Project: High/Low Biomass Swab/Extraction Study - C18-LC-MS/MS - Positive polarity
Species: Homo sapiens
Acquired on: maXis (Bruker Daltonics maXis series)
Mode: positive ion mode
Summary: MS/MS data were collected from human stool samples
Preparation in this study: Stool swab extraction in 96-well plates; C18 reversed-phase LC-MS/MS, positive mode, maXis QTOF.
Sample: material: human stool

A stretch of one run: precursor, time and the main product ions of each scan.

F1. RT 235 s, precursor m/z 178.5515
# M/Z Intensity
91.0537 45
95.0842 39
97.9879 27
106.0379 33
116.9749 31
132.0016 29
147.0488 44
149.0334 35
151.0719 32
157.0261 35
158.0380 37
159.0331 41
162.0054 46
162.0307 46
165.0002 37
166.0233 48
167.0435 76
168.0520 47
171.9312 10
175.0816 21
175.8586 16
175.9403 16
176.0501 100

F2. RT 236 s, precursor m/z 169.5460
# M/Z Intensity
81.9974 17
91.0535 36
102.0231 12
105.0310 12
113.0116 19
119.9463 15
127.0756 18
128.9855 20
129.0205 16
129.0533 19
130.0059 11
139.0395 13
140.0306 12
141.1267 12
144.0182 14
146.0246 13
146.9583 16
147.9735 17
148.0110 11
148.0546 22
151.1111 11
152.0608 15
157.0730 19
158.0380 69
160.0703 19
160.9721 19
167.0444 100
168.0456 18

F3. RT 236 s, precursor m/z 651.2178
# M/Z Intensity
184.0770 6
236.1800 4
261.1180 5
267.1799 6
281.0800 4
289.1740 5
295.1619 5
327.0815 6
335.1812 20
336.2101 5
337.1065 100
338.1070 16
338.1960 5
339.1080 7
339.2087 4
361.0626 6
365.1298 7
393.1628 5
406.1114 7
436.2185 5
451.1730 5
453.1770 5
482.5323 5
493.7157 5
495.7720 6
538.2314 5
554.1112 5
631.3027 5

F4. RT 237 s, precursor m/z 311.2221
# M/Z Intensity
105.0839 34
114.0908 62
125.0153 37
127.1166 37
164.0795 54
165.1534 44
167.1447 38
171.1161 37
182.9068 35
189.0396 35
192.0750 37
193.1623 69
207.1339 52
211.1660 45
211.1926 35
217.1515 38
221.2560 40
233.1859 59
234.1158 40
251.0706 46
275.2034 58
276.0692 56
277.0975 35
279.0602 37
283.1111 38
293.2137 54
309.2275 36
311.2182 100

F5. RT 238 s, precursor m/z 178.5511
# M/Z Intensity
97.9918 43
98.0341 56
98.9754 57
105.0358 95
108.0599 88
121.0721 5
131.9970 75
133.9964 48
134.0171 68
137.0795 49
143.0487 51
143.9919 41
144.0491 61
147.0401 53
149.0286 58
150.0132 38
154.0210 55
161.0629 24
165.0947 62
167.0430 100
175.0606 61
176.0464 73

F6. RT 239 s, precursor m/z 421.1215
# M/Z Intensity
127.0396 27
136.0617 16
143.0700 15
150.1008 17
155.0714 23
157.0858 14
158.0216 13
181.0989 15
185.0966 15
209.1559 14
219.0552 14
222.0558 100
223.0556 22
223.0870 15
245.1408 16
267.0561 13
278.0414 15
289.1838 13
297.1117 14
311.1637 15
317.1508 18
337.1062 15
355.0654 14
367.1702 15
400.9748 23
403.2654 15
408.7958 16
419.2164 21

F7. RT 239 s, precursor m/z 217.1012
# M/Z Intensity
91.0548 21
101.0551 17
105.0341 29
119.0634 16
135.1194 15
155.0145 43
160.9927 16
161.9901 15
163.1512 20
170.9964 16
176.0905 13
176.1565 17
179.0009 21
183.1057 29
184.0674 14
187.0819 20
192.0749 19
193.0350 15
195.0484 31
199.1305 14
200.0752 31
200.1410 17
200.1713 14
201.0894 18
204.0519 17
207.0737 13
215.0191 13
217.1049 100

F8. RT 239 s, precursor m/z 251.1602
# M/Z Intensity
91.1266 39
105.0329 33
148.1173 34
154.0580 40
162.0534 30
176.0773 30
192.0611 55
193.0488 31
197.0137 34
198.0644 29
205.0843 36
207.8927 34
208.0934 37
209.1157 31
209.9071 34
211.1273 29
218.0676 40
219.0578 29
219.1023 37
221.0755 36
226.9585 30
228.0621 36
229.0780 39
229.1864 39
230.0902 51
239.0206 32
248.0052 33
251.1615 100

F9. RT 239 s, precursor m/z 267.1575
# M/Z Intensity
98.0538 20
99.0861 30
101.0531 32
123.0468 28
127.1203 30
149.1086 33
167.0854 23
167.1034 19
173.0669 23
175.1473 20
176.9675 26
181.1015 21
186.1125 23
188.1003 26
190.1345 33
207.0679 20
207.0908 21
209.1223 30
213.0934 23
216.0845 28
232.1365 22
233.1554 20
237.1554 25
243.1089 21
247.1105 25
257.1459 22
259.0752 21
267.1568 100

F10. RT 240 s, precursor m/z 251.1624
# M/Z Intensity
95.0802 24
105.0329 20
106.0399 32
133.0314 21
133.1071 38
136.9979 20
137.0817 25
138.0962 26
155.1135 20
169.0831 19
180.0569 19
189.0860 26
190.0962 20
191.0760 21
192.0787 20
192.2403 25
193.0820 20
197.0752 20
207.0508 24
207.1309 21
227.1083 29
228.0831 25
230.0782 40
230.0993 25
237.0789 25
240.9364 20
247.0981 18
251.1594 100

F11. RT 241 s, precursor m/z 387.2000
# M/Z Intensity
95.0512 77
114.1069 69
125.0589 62
177.0901 74
183.2376 61
198.1512 62
211.0589 62
228.0651 64
228.1011 68
231.1410 64
233.0704 70
245.1237 58
257.1301 69
259.0945 73
269.2244 100
275.1680 62
300.1215 74
305.2337 63
309.1330 86
319.1013 74
322.1808 62
331.0123 64
340.3848 69
351.2296 80
352.2074 68
357.2041 62
370.1899 60
385.2706 62

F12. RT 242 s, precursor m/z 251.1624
# M/Z Intensity
105.0350 57
111.0440 35
123.0800 30
137.0702 35
146.0582 46
153.1267 30
169.1194 38
180.0224 29
191.1174 41
199.0704 38
201.1347 29
205.0390 34
205.1699 38
210.0225 31
219.0348 39
222.1235 37
229.0963 32
230.1152 41
233.2315 44
234.0307 28
234.1920 48
235.2062 33
239.1100 43
242.0983 33
244.1257 51
249.0146 29
249.1496 32
251.1609 100

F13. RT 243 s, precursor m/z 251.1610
# M/Z Intensity
97.0641 21
105.0309 22
106.0378 20
119.0830 21
133.0154 23
149.0116 21
165.1636 22
169.9893 30
172.0980 25
175.0422 25
191.0569 21
191.1036 26
204.8454 20
206.0708 23
209.0698 26
210.0945 33
215.0221 21
215.0614 28
218.0765 24
220.1337 24
221.0668 21
228.0982 28
230.0813 23
234.1189 21
238.0228 23
246.9607 22
247.1013 20
251.1594 100

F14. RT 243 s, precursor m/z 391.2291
# M/Z Intensity
84.9582 46
123.0623 51
125.0953 59
163.1106 43
165.0921 49
185.0642 46
201.0951 45
227.1324 89
228.1403 48
229.0992 41
231.1259 77
233.0857 45
245.1391 85
249.1055 44
249.1463 43
261.1596 45
269.1024 44
271.0479 44
272.0800 70
276.0461 49
291.1245 82
334.9014 57
344.2104 48
345.1739 41
355.2110 53
357.2443 50
366.0626 49
373.2215 100

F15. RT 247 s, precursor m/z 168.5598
# M/Z Intensity
105.0328 100
106.0347 13
112.9713 22
115.0058 13
116.0070 8
123.9858 10
126.9903 13
127.0441 9
129.0238 10
130.9801 9
130.9983 7
131.0142 8
133.0134 10
136.1823 15
139.0581 8
141.0959 11
141.1266 8
145.0458 11
146.0364 13
148.0423 10
150.0179 10
151.0263 12
151.0840 11
157.0498 38
164.0182 10
166.0539 15
166.9775 7
167.0392 11

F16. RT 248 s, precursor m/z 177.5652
# M/Z Intensity
105.0347 100
106.0391 50
115.0049 51
133.0176 38
135.0824 52
136.0756 42
140.1504 40
150.0140 45
155.9515 34
157.1182 46
160.9896 39
161.0552 38
167.9861 26
169.0572 54
172.9519 38

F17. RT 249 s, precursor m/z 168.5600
# M/Z Intensity
77.0495 7
86.9786 10
89.0603 6
96.9917 6
105.0334 100
106.0318 4
107.0785 7
112.9968 9
115.0058 20
123.0800 6
126.0891 12
126.9568 7
133.0143 8
139.9906 10
141.1315 11
149.0119 8
149.9694 10
151.0817 5
156.0337 9
157.0212 7
157.0505 38
158.0468 9
158.9705 7
160.9520 8
162.0029 9
166.0567 25

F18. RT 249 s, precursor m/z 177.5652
# M/Z Intensity
91.0527 51
98.9735 39
105.0329 53
119.0853 69
121.0635 61
136.0734 64
137.0772 52
138.0449 100
148.9922 48
150.0132 61
155.0790 75
159.1084 42
165.0590 77
173.0436 61

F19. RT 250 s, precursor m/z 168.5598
# M/Z Intensity
93.0748 13
93.0978 13
105.0341 100
106.0379 11
107.0065 9
109.0755 13
112.9894 10
115.0065 17
126.0869 10
126.9703 9
127.0375 12
127.0622 11
128.0367 11
133.0169 14
144.9622 12
146.0270 12
147.1005 9
147.9748 8
148.0449 13
150.9376 10
151.0207 12
151.1062 12
157.0053 12
157.0524 70
158.0369 14
158.0594 13
163.0041 9
166.0564 23

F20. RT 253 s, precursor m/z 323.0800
# M/Z Intensity
86.0945 15
99.0446 18
105.0350 31
137.0003 16
137.0887 14
153.0922 16
155.0145 15
160.9910 25
161.0174 14
167.1087 15
178.1253 13
179.0000 42
180.0223 16
197.0127 22
197.0417 13
198.0617 14
201.0472 15
215.0217 29
244.0604 14
246.1365 18
254.0438 15
258.0938 18
283.1001 18
295.0864 34
295.1207 13
313.0937 34
321.1646 13
323.0785 100

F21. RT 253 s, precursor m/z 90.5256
# M/Z Intensity
79.0182 100
82.0225 23
88.0229 81

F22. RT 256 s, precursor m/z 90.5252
# M/Z Intensity
79.0166 100
84.1171 13
87.9994 26
88.0209 60
88.0404 8
88.0684 18
88.1225 20

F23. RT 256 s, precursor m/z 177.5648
# M/Z Intensity
97.9927 26
98.9832 12
105.0320 100
116.0712 31
131.0733 54
136.0723 15
137.0699 23
142.0894 27
143.1293 19
150.0982 20
157.0558 24
160.9878 34
169.0493 22
171.0306 34
173.0493 62

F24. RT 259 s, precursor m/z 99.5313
# M/Z Intensity
87.0083 54
88.0238 98
97.0269 100
98.0066 46

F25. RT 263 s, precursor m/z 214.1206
# M/Z Intensity
95.0938 23
96.0871 25
109.0356 24
109.0992 19
111.9593 37
125.9905 31
131.9317 29
143.9990 17
149.9425 26
155.1101 44
159.1234 21
162.0028 18
171.0303 28
173.0095 18
174.9685 18
175.1316 24
178.1094 21
184.0729 22
192.0943 22
193.0851 23
194.0447 23
195.0346 20
204.0522 21
204.0919 24
209.0410 18
211.0581 18
211.1101 29
214.1214 100

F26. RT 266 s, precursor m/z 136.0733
# M/Z Intensity
80.0520 22
113.0602 11
118.0763 42
123.8886 2
136.0731 100

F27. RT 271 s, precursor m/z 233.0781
# M/Z Intensity
86.0982 20
99.9848 15
105.0353 23
148.0327 22
158.0742 11
160.9872 14
165.8875 17
171.0095 15
172.0950 34
173.1194 16
178.0909 19
178.9985 22
180.0116 15
183.0870 15
188.1468 16
193.0545 16
197.0110 13
200.0842 17
201.0979 20
202.0747 25
202.9886 15
206.0907 26
209.0640 76
211.0581 22
217.0737 19
219.0141 16
221.1111 16
233.0792 100

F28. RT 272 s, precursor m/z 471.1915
# M/Z Intensity
95.0822 27
139.0722 37
163.1131 29
193.1180 28
226.0848 33
227.1282 43
233.0796 55
245.0652 33
255.0862 29
261.1031 46
279.0137 28
283.0886 29
283.1603 27
285.0974 27
289.1874 32
301.0974 28
304.6922 33
307.1403 27
319.1063 33
331.2077 38
335.1489 27
359.6772 29
378.1546 27
392.2878 28
431.0142 27
451.3163 29
461.3864 29
471.1977 100

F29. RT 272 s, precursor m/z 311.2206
# M/Z Intensity
95.0853 51
97.0660 45
135.0410 52
137.0957 88
155.1037 44
161.0982 54
183.0850 50
189.1216 62
193.1263 51
199.0955 46
209.1129 47
217.0706 46
219.0965 46
227.0545 48
229.1955 43
237.1188 49
247.1513 53
257.2067 46
275.2010 43
280.1141 45
290.0231 44
292.1533 46
292.2179 43
293.2090 91
294.2197 69
300.1629 61
309.1675 62
311.2166 100

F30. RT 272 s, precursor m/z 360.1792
# M/Z Intensity
107.0496 11
125.0953 9
133.1026 13
140.1011 9
145.0842 9
160.1507 10
163.0756 100
164.0745 14
169.0832 11
177.0867 9
200.9767 11
204.9307 9
226.2271 10
232.0851 11
249.1432 9
294.8236 9
301.0936 13
317.2254 9
319.1133 13
322.2523 9
325.1640 13
329.1413 10
335.2056 11
339.0950 9
341.1998 9
343.1355 9
352.1681 11
353.2135 10

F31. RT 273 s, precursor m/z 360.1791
# M/Z Intensity
82.9452 17
105.0334 56
135.1149 16
153.0947 16
162.9761 19
163.0753 100
164.0764 43
181.1220 15
189.0615 18
193.1208 16
203.1444 17
204.1317 14
226.2161 15
227.1240 16
230.1296 18
237.1586 14
247.1270 14
249.1463 21
269.0060 17
279.1366 14
282.0340 15
284.0711 19
305.1678 17
319.0978 14
321.1432 15
323.2131 15
326.2369 15
329.1593 16

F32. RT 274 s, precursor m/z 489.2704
# M/Z Intensity
121.1050 31
125.0998 33
132.0930 34
135.0826 38
143.0035 31
157.1208 35
171.0953 33
178.1094 38
185.1400 38
191.1311 31
192.1439 32
227.1281 100
245.1441 41
261.1112 48
266.1440 32
283.1520 44
295.1822 36
296.0779 32
297.1016 36
377.2312 33
432.1583 38
443.1930 34
443.2600 31
444.2149 32
454.3414 33
471.2603 62
486.2164 32
487.1550 39

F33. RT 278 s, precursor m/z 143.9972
# M/Z Intensity
84.9583 100
102.9688 80
111.0356 50
119.9829 48
121.9641 44
122.0179 32
125.0997 39
126.9746 34
127.0351 38
131.9581 27

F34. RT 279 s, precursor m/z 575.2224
# M/Z Intensity
105.0676 11
143.0986 11
201.0979 13
247.0138 11
251.1179 12
261.1099 38
262.1207 13
275.1370 14
283.1503 13
289.1468 14
294.1208 11
306.1724 13
307.1490 14
335.1816 12
337.1034 100
338.1096 33
364.1631 11
365.1364 44
366.1344 11
367.1399 18
372.2163 14
419.3062 12
468.1069 11
474.1701 12
485.1429 11
488.1516 12
502.2248 11
558.3920 11

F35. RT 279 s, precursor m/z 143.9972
# M/Z Intensity
84.9600 100
97.0966 68
102.9891 49
104.0065 43
106.0399 30
119.9568 53
122.0248 65
125.0953 49
125.9886 39
131.9650 40
134.0148 60
143.9936 61

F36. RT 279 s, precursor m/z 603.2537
# M/Z Intensity
99.0446 14
107.0846 10
140.0823 12
156.1429 10
179.0393 13
197.0585 11
207.1453 13
227.1263 12
243.1047 12
259.0913 10
261.1138 22
292.1499 12
293.1669 10
337.1049 31
349.1561 10
365.1357 100
366.1359 15
372.1588 16
378.9089 10
385.1927 10
387.0523 11
391.1860 10
476.0726 12
487.1681 13
523.1296 10
544.1732 10
592.7598 11
601.3068 10

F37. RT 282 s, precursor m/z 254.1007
# M/Z Intensity
87.0416 25
95.0453 21
99.0446 26
99.0802 27
105.0329 26
106.0419 26
135.9620 25
139.0745 19
149.1378 25
155.1061 19
163.0764 38
170.0722 24
172.0950 29
187.1091 26
193.1649 19
195.1013 25
196.1301 23
199.0590 29
213.0151 27
225.0934 25
235.1116 25
235.1360 20
236.9412 19
239.0391 25
239.1406 32
242.1353 25
243.0860 19
254.0973 100

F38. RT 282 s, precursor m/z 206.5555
# M/Z Intensity
81.0673 46
95.0841 37
105.0321 100
146.0773 51
148.0859 66
150.0838 62
159.9872 54
160.9871 47
164.1075 32
165.0895 68
173.0487 58
173.0958 46
177.1157 39
179.0047 54
180.0036 44
183.1219 34
188.1085 40
190.1455 41
197.0143 51
197.0835 64
197.1170 54
203.1103 98

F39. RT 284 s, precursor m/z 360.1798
# M/Z Intensity
105.0340 35
107.0721 10
110.0676 11
111.0774 18
113.1298 10
114.9004 14
149.0235 12
150.0958 10
153.0650 12
163.0444 10
163.0756 100
164.0797 33
165.1864 10
171.9909 12
224.1754 10
226.2200 11
233.1310 10
240.2254 10
264.0461 10
265.0951 12
282.1405 10
307.1852 13
331.1929 10
339.2374 12
341.1241 12
343.1449 12
358.1626 11
358.2981 12

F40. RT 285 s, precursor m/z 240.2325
# M/Z Intensity
85.0955 9
93.0726 8
105.0344 14
106.0356 8
109.0988 7
129.0710 9
129.1004 10
133.0863 8
141.0839 9
151.0081 9
163.0752 50
164.0809 14
179.0002 7
183.1744 8
194.1274 10
197.0553 9
197.1028 8
199.9967 9
200.1373 9
207.0963 8
209.0723 8
212.1046 9
217.0410 10
218.9961 8
220.0212 10
227.0810 9
228.1578 10
240.2316 100

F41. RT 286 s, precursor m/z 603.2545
# M/Z Intensity
181.0478 20
195.0676 22
231.9302 17
245.1451 32
259.0909 22
261.1104 40
297.0702 18
311.2510 19
334.2316 17
337.1020 22
358.9078 18
365.1352 100
366.1412 24
367.1392 19
378.0341 24
399.1861 19
417.1960 22
430.6997 22
431.1125 17
448.7427 19
465.0612 18
472.1712 19
521.0889 20
528.0240 17
532.5841 19
565.2902 18
570.3215 17
600.3203 22

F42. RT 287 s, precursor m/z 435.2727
# M/Z Intensity
133.0841 21
153.1314 18
169.1218 20
197.0109 20
219.0640 31
222.0965 27
223.1229 21
229.0768 21
229.1454 20
235.8986 18
270.0306 18
277.0410 23
295.1136 20
321.2307 22
328.1714 20
337.1060 19
340.1463 30
346.1383 21
372.2352 21
380.0240 21
387.1263 22
396.2511 23
399.2029 20
399.2408 21
408.7233 24
433.2545 24
433.3781 28
435.2719 100

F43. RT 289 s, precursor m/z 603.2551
# M/Z Intensity
77.8719 16
168.1461 17
181.0669 20
195.0958 16
227.1261 16
229.0692 17
260.7390 25
261.1064 34
291.1755 16
299.1167 20
317.1900 17
321.1861 18
327.0993 17
337.0950 28
339.0219 18
355.6541 20
365.1372 100
365.1919 21
366.1320 27
370.6913 21
382.6684 23
416.0638 18
435.0771 27
435.7741 17
449.1902 19
564.5306 19
565.1023 17
567.3163 17

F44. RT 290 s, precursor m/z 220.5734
# M/Z Intensity
105.0329 100
107.0373 36
123.0380 49
143.9943 45
148.9970 38
152.9053 48
157.9318 40
160.9620 34
160.9847 39
161.9902 45
163.0791 44
179.0846 55
180.0063 38
186.1450 35
189.0916 33
192.1054 50
196.0745 68
197.0130 59
198.0170 32
198.0701 40
198.8488 34
201.0867 55
203.0396 49
208.0821 56
208.1079 48
209.0715 50
209.1044 56
209.1532 54

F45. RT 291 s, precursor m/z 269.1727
# M/Z Intensity
81.9470 22
93.0690 23
106.0338 26
106.9078 20
141.1267 27
147.0716 24
157.0885 30
186.1125 41
197.0111 30
208.1195 31
211.0701 30
215.1039 28
223.0608 23
223.1265 31
223.1588 37
224.1503 35
227.1085 27
228.2275 20
237.0975 34
241.1434 30
245.0741 25
247.0920 27
248.1495 22
251.1968 31
253.0499 26
256.1206 20
261.0987 25
269.1688 100

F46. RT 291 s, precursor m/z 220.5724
# M/Z Intensity
105.0328 77
126.0400 37
139.0489 39
141.1291 18
143.9943 24
147.0788 33
161.0604 36
161.1260 29
163.0726 34
176.1118 26
178.0883 26
179.0527 29
180.9760 16
181.0482 42
182.0609 37
187.0793 50
187.1011 42
187.1392 39
188.0909 39
197.0167 29
203.1445 17
203.8592 35
204.0921 12
206.0972 28
209.0670 100
215.0251 37
217.1147 42
218.0679 53

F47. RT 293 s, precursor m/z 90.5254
# M/Z Intensity
79.0165 57
88.0225 100
88.2160 20

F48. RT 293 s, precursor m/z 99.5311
# M/Z Intensity
79.0180 85
82.0135 62
87.0037 91
88.0222 100
97.0276 99

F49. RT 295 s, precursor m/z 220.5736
# M/Z Intensity
105.0337 100
130.9915 71
139.0371 18
143.9990 31
147.1125 40
148.0157 53
157.0510 64
163.0771 58
178.9143 47
180.0116 40
180.9465 56
183.0816 19
197.0501 47
206.0936 57
206.1164 60
209.0652 66
213.0964 48
217.2347 9

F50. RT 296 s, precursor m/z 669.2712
# M/Z Intensity
145.0986 23
161.1032 31
184.1214 24
199.0338 27
205.0559 22
210.1348 25
244.1225 22
275.1647 29
283.1035 23
295.2061 22
299.1716 22
327.1208 23
337.1107 26
351.1749 29
370.1823 27
415.1031 23
427.1675 23
487.2515 38
494.2279 31
495.2273 23
515.1388 22
549.2242 29
574.2463 24
589.1494 26
609.2554 51
610.2491 29
667.3502 27
669.2714 100

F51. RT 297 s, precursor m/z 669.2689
# M/Z Intensity
160.9972 45
163.0699 38
170.0981 37
181.1016 41
187.1200 37
199.1039 35
218.0970 41
280.2633 39
329.1693 34
341.0087 43
353.1910 62
353.2284 34
354.0809 38
355.1329 40
355.2416 38
365.1367 38
384.9858 42
395.0016 42
415.2530 38
461.3008 34
471.1227 36
509.2264 37
549.2227 60
591.7775 38
609.2498 88
610.2606 49
631.6868 44
669.2755 100
